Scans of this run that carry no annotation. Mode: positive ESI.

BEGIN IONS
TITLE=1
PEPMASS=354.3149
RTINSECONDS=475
331.296 100
354.317 80
333.302 31
313.303 30
286.985 27
226.960 25
129.071 24
113.083 22
117.064 22
230.128 22
295.285 20
332.311 19
337.200 18
314.286 11
333.269 4
END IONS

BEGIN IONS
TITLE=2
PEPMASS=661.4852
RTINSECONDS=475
661.487 100
261.165 7
456.842 6
411.165 6
658.547 4
309.234 4
280.900 4
117.085 4
607.388 4
475.205 3
545.284 3
649.974 2
372.206 1
END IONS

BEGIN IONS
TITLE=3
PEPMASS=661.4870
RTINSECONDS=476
661.486 100
233.183 12
444.725 9
244.874 9
325.902 7
505.337 7
466.321 4
658.836 4
658.382 3
658.516 3
END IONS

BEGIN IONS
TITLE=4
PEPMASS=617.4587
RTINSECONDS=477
617.460 100
284.808 8
597.469 8
371.244 5
260.067 5
269.944 4
610.866 3
520.789 3
615.577 3
502.923 3
END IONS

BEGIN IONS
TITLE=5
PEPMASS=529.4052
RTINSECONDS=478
529.408 100
318.001 8
186.960 8
459.113 5
341.745 4
284.815 4
475.394 4
END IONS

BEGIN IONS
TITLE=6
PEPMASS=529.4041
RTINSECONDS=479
529.401 100
97.103 7
488.888 7
438.928 6
369.792 6
443.010 3
485.976 3
222.983 3
322.169 3
287.059 3
246.063 2
END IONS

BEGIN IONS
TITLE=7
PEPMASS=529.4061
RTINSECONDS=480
529.404 100
277.121 13
225.868 9
513.479 9
291.802 9
358.886 8
139.911 8
526.405 7
462.756 7
206.892 6
158.962 5
458.823 4
456.271 4
END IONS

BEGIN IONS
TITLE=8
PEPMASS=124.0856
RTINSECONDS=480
124.088 100
123.089 15
124.037 14
END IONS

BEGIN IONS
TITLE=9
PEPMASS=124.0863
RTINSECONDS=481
124.086 100
123.089 7
123.943 5
124.422 4
124.179 2
END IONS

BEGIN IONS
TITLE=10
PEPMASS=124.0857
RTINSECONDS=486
124.087 100
124.065 17
124.013 8
123.095 6
122.974 5
END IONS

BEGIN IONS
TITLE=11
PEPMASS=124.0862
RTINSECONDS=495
124.085 100
113.507 4
END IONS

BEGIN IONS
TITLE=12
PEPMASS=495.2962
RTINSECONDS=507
495.301 100
284.823 14
328.837 10
242.238 8
282.835 7
338.871 7
351.239 6
191.201 2
END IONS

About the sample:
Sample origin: Staphylococcus aureus
Mass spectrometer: maXis
Study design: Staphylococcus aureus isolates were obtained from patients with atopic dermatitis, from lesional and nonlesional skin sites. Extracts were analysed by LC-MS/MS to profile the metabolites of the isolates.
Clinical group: atopic dermatitis
Extract: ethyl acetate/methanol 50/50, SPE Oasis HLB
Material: bacterial isolate extract
Title: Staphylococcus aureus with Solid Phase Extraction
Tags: metabolomics, LC-MS
Repository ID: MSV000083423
